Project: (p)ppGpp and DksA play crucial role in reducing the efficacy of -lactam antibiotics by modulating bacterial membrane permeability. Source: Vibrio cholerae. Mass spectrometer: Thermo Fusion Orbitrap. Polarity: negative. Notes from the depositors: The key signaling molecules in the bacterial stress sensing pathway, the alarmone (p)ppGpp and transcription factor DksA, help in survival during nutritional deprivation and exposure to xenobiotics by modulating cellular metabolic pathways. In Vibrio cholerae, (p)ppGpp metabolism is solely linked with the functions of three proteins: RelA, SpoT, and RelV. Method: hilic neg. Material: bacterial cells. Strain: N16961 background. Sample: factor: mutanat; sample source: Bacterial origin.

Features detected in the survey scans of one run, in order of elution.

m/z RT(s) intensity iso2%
223.062 439 2.8e4 -
954.040 439 2.7e4 -
748.946 439 2.6e4 -
348.966 439 2.5e4 -
682.974 439 2.3e4 -
640.964 439 2.3e4 -
266.963 439 2.2e4 -
770.977 439 2.0e4 -
223.908 439 1.8e4 -
281.982 439 1.4e4 -
141.115 441 4.9e4 -
803.962 441 4.7e4 -
912.952 441 4.7e4 -
729.976 441 3.7e4 -
796.957 441 3.3e4 -
304.960 441 3.3e4 -
606.971 441 2.5e4 -
316.984 441 2.0e4 -
504.971 441 2.0e4 -
628.966 441 1.9e4 -
446.964 441 1.8e4 -
884.520 441 1.8e4 -
528.967 441 1.7e4 -
658.976 441 1.5e4 -
648.474 441 1.5e4 -
404.971 441 1.2e4 -
854.997 443 5.3e4 -
743.973 443 5.2e4 -
833.486 443 5.1e4 -
784.976 443 5.0e4 -
628.478 443 4.8e4 -
825.975 443 4.5e4 -
714.955 443 3.7e4 -
996.990 443 3.6e4 -
688.974 443 3.6e4 -
866.978 443 3.5e4 -
691.493 443 3.2e4 -
140.947 443 3.2e4 -
84.991 443 3.2e4 -
837.956 443 3.1e4 -
845.968 443 3.0e4 -
676.993 443 2.8e4 -
685.976 443 2.7e4 -
650.491 443 2.5e4 -
412.992 443 2.5e4 -
546.963 443 2.4e4 -
703.473 443 2.3e4 -
683.983 443 2.1e4 -
662.472 443 2.1e4 -
140.990 443 1.9e4 -
968.472 443 1.7e4 -
979.950 443 1.7e4 -
305.083 443 1.6e4 -
140.986 443 1.5e4 -
141.052 443 1.5e4 -
100.010 443 1.4e4 -
577.010 444 4.7e4 -
567.986 444 4.5e4 -
647.972 444 4.2e4 -
282.958 444 3.6e4 -
225.111 444 3.5e4 -
528.985 444 3.4e4 -
960.963 444 3.4e4 -
553.012 444 3.4e4 -
961.550 444 2.9e4 -
814.498 444 2.9e4 -
872.037 444 2.9e4 -
886.468 444 2.8e4 -
966.960 444 2.8e4 -
610.988 444 2.7e4 -
764.977 444 2.5e4 -
744.475 444 2.3e4 -
755.954 444 2.1e4 -
141.046 444 2.1e4 -
141.070 444 2.0e4 -
430.969 444 1.9e4 -
126.983 444 1.8e4 -
141.058 444 1.6e4 -
140.989 444 1.6e4 -
140.983 444 1.6e4 -
141.064 444 1.5e4 -
303.611 446 5.2e4 -
166.994 446 4.9e4 -
306.446 446 4.9e4 -
838.044 446 4.8e4 -
802.015 446 4.8e4 -
897.530 446 4.4e4 -
884.017 446 4.4e4 -
385.008 446 4.3e4 -
389.060 446 4.0e4 -
937.001 446 3.9e4 -
140.574 446 3.8e4 -
895.999 446 3.4e4 -
874.487 446 3.4e4 -
756.041 446 3.4e4 -
915.489 446 3.4e4 -
732.494 446 3.3e4 -
773.495 446 3.2e4 -
82.003 446 3.0e4 -
932.529 446 2.8e4 -
942.999 446 2.7e4 -
222.137 446 2.7e4 -
691.209 446 2.7e4 -
855.498 446 2.4e4 -
679.010 446 2.3e4 -
937.503 446 2.1e4 -
359.998 446 1.9e4 -
171.027 446 1.8e4 -
577.566 446 1.6e4 -
288.008 446 1.6e4 -
955.989 448 5.3e4 -
862.507 448 4.6e4 -
884.957 448 4.3e4 -
305.091 448 3.6e4 -
903.508 448 3.5e4 -
141.087 448 3.5e4 -
878.960 448 3.4e4 -
140.965 448 3.2e4 -
907.979 448 3.0e4 -
925.020 448 2.9e4 -
767.980 448 2.6e4 -
223.062 448 2.6e4 -
920.549 448 2.6e4 -
387.122 448 2.5e4 -
995.042 448 2.5e4 -
140.833 448 2.5e4 -
758.967 448 2.3e4 -
363.985 448 2.2e4 -
761.516 448 2.2e4 -
479.978 448 1.9e4 -
469.155 448 1.8e4 -
822.985 448 1.8e4 -
617.227 448 1.6e4 -
717.966 450 4.9e4 -
140.919 450 4.5e4 -
942.942 450 4.1e4 -
545.973 450 3.9e4 -
322.995 450 3.9e4 -
658.955 450 3.5e4 -
512.987 450 3.2e4 -
576.952 450 3.1e4 -
346.974 450 2.9e4 -
712.963 450 2.3e4 -
428.977 450 2.1e4 -
688.945 450 1.6e4 -
180.088 450 1.0e4 -
598.955 452 3.3e4 -
630.961 452 2.7e4 -
314.969 452 2.6e4 -
606.942 452 2.3e4 -
494.949 452 1.7e4 -
344.958 453 4.7e4 -
204.971 453 3.5e4 -
238.968 453 2.3e4 -
286.974 453 2.2e4 -
304.940 453 1.4e4 -
614.929 453 1.2e4 -
434.949 453 1.1e4 -
240.965 453 6.5e3 -
142.996 455 4.4e4 -
302.948 455 2.7e4 -
466.954 455 1.8e4 -
100.985 455 1.6e4 -
119.947 455 1.5e4 -
222.937 455 1.4e4 -
484.920 455 1.3e4 -
450.923 455 1.2e4 -
248.940 455 1.2e4 -
368.920 455 1.1e4 -
144.975 455 9.9e3 -
330.943 455 8.7e3 -
524.913 455 8.6e3 -
548.900 455 8.6e3 -
146.966 455 7.9e3 -
224.934 455 6.0e3 -
704.919 455 5.0e3 -
98.967 457 3.6e4 -
220.945 457 2.6e4 -
384.951 457 1.8e4 -
524.939 457 1.4e4 -
74.962 457 1.3e4 -
564.931 457 1.2e4 -
458.967 457 1.1e4 -
482.928 457 1.1e4 -
466.897 457 9.4e3 -
418.948 457 8.6e3 -
630.903 457 8.4e3 -
606.859 457 7.7e3 -
207.046 457 7.4e3 -
322.911 457 7.0e3 -
289.049 457 6.6e3 -
442.909 457 6.5e3 -
664.900 457 6.5e3 -
540.970 457 6.4e3 -
299.006 457 5.9e3 -
662.908 457 5.5e3 -
204.913 457 4.9e3 -
584.895 457 4.6e3 -
672.888 457 4.5e3 -
374.245 459 3.4e4 -
582.897 459 8.9e3 -
378.956 459 8.2e3 -
298.932 459 7.6e3 -
540.887 459 6.4e3 -
384.894 459 6.3e3 -
360.907 459 5.9e3 -
278.903 459 5.8e3 -
524.855 459 5.7e3 -
286.917 459 5.2e3 -
296.927 459 5.0e3 -
104.954 459 4.8e3 -
134.047 460 4.4e4 -
116.928 460 1.9e4 -
320.914 460 1.5e4 -
118.952 460 1.5e4 -
402.917 460 1.2e4 -
400.925 460 1.0e4 -
376.880 460 9.2e3 -
458.884 460 6.7e3 -
482.871 460 5.4e3 -
680.875 460 5.4e3 -
418.891 462 1.5e4 -
622.916 462 1.0e4 -
434.922 462 7.9e3 -
420.888 462 6.7e3 -
574.828 462 5.4e3 -
120.949 462 5.1e3 -
362.931 462 5.0e3 -
404.914 462 4.6e3 -
600.869 462 4.6e3 -
678.882 462 4.5e3 -
238.911 464 2.1e4 -
318.922 464 1.7e4 -
336.945 464 1.7e4 -
376.964 464 1.5e4 -
500.894 464 1.3e4 -
254.942 464 1.2e4 -
598.871 464 8.5e3 -
146.046 464 8.1e3 -
580.905 464 6.9e3 -
143.915 464 6.9e3 -
173.118 464 5.9e3 -
346.928 464 5.7e3 -
96.922 464 4.7e3 -
394.904 464 4.4e3 -
117.019 466 2.1e4 -
442.936 466 1.7e4 -
516.868 466 1.1e4 -
294.877 466 9.2e3 -
240.908 466 8.1e3 -
302.891 466 7.6e3 -
518.866 466 6.8e3 -
338.943 466 6.2e3 -
492.824 466 5.7e3 -
502.891 466 5.1e3 -
414.850 466 4.8e3 -
360.932 468 3.0e4 -
458.910 468 1.4e4 -
498.902 468 7.2e3 -
264.914 468 6.9e3 -
214.866 468 6.5e3 -
400.868 468 6.5e3 -
494.821 468 6.2e3 -
196.900 468 5.8e3 -
540.829 468 5.5e3 -
622.833 468 5.3e3 -
312.901 468 5.0e3 -
596.879 468 5.0e3 -
256.939 468 4.9e3 -
638.807 468 4.9e3 -
338.989 469 1.4e4 -
78.959 469 1.2e4 -
435.270 469 1.1e4 -
416.899 469 1.1e4 -
614.845 469 9.6e3 -
375.249 469 9.6e3 -
474.857 469 7.7e3 -
396.909 469 6.4e3 -
274.887 469 4.9e3 -
532.899 469 4.9e3 -
556.803 469 4.6e3 -
94.925 471 2.5e4 -
540.913 471 1.1e4 -
280.927 471 1.0e4 -
154.062 471 9.8e3 -
450.896 471 9.8e3 -
232.976 471 9.8e3 -
556.861 471 6.3e3 -
590.801 471 4.7e3 -
338.885 473 9.9e3 -
498.845 473 5.7e3 -
564.874 473 5.5e3 -
214.950 475 5.6e3 -
134.047 476 4.3e4 -
336.888 476 1.9e4 -
259.023 476 8.8e3 -
392.854 476 8.2e3 -
205.160 476 7.7e3 -
154.928 476 6.7e3 -
171.066 476 6.5e3 -
490.832 476 6.3e3 -
163.040 476 5.8e3 -
278.929 478 4.4e4 -
101.024 478 4.2e4 -
92.928 478 3.3e4 -
474.941 478 9.5e3 -
556.886 478 9.3e3 -
220.887 478 7.0e3 -
328.875 478 6.9e3 -
222.791 478 4.9e3 -
494.886 478 4.6e3 -
176.843 480 1.7e4 -
354.917 480 6.5e3 -
346.056 480 6.3e3 -
130.957 480 5.7e3 -
596.822 480 5.2e3 -
508.797 480 5.2e3 -
236.919 482 2.4e4 -
352.919 482 1.4e4 -
434.865 482 1.3e4 -
212.874 482 8.7e3 -
436.862 482 6.7e3 -
410.820 482 6.1e3 -
314.841 482 5.8e3 -
394.930 482 5.0e3 -
334.896 483 1.5e4 -
312.843 483 7.3e3 -
630.819 483 6.9e3 -
131.035 483 6.5e3 -
372.864 483 5.4e3 -
230.898 483 4.6e3 -
213.186 483 4.6e3 -
118.969 485 4.4e4 -
92.928 485 3.7e4 -
294.961 485 1.7e4 -
88.040 485 1.5e4 -
318.864 485 8.8e3 -
420.251 485 8.2e3 -
71.014 485 7.6e3 -
654.864 485 6.7e3 -
534.840 485 6.6e3 -
588.808 485 5.7e3 -
592.864 485 4.6e3 -
330.872 489 6.1e3 -
568.819 489 5.4e3 -
572.777 489 5.1e3 -
107.025 489 5.1e3 -
215.033 489 4.5e3 -
230.840 491 1.1e4 -
314.906 491 7.0e3 -
426.852 491 5.7e3 -
336.971 491 5.1e3 -
510.860 492 4.5e3 -
532.842 494 1.1e4 -
132.868 494 1.0e4 -
246.872 494 7.8e3 -
232.837 494 7.1e3 -
473.218 494 6.9e3 -
179.056 494 5.8e3 -
354.841 494 5.6e3 -
606.776 494 5.5e3 -
106.041 496 1.5e4 -
241.217 496 1.2e4 -
524.772 496 7.4e3 -
412.818 496 6.5e3 -
290.861 496 6.0e3 -
135.031 496 5.0e3 -
248.869 496 4.6e3 -
129.019 496 4.5e3 -
178.843 498 1.4e4 -
178.840 498 1.1e4 -
388.838 498 6.3e3 -
412.883 498 6.1e3 -
632.817 498 6.1e3 -
225.186 498 5.6e3 -
164.021 498 5.5e3 -
254.885 499 2.8e4 -
376.906 499 2.4e4 -
111.009 499 5.8e3 -
368.810 499 5.0e3 -
352.213 499 4.7e3 -
410.820 503 6.6e3 -
428.849 503 4.9e3 -
162.940 503 4.8e3 -
474.800 503 4.5e3 -
406.949 503 4.5e3 -
108.902 505 4.2e4 -
392.938 505 1.2e4 -
384.784 505 4.8e3 -
134.895 507 3.4e4 -
92.928 507 3.0e4 -
191.020 507 1.4e4 -
256.882 507 1.2e4 -
510.795 507 6.0e3 -
486.816 507 5.1e3 -
434.266 508 4.5e4 -
155.071 508 6.3e3 -
514.876 508 5.9e3 -
133.014 510 4.8e4 -
180.840 510 1.0e4 -
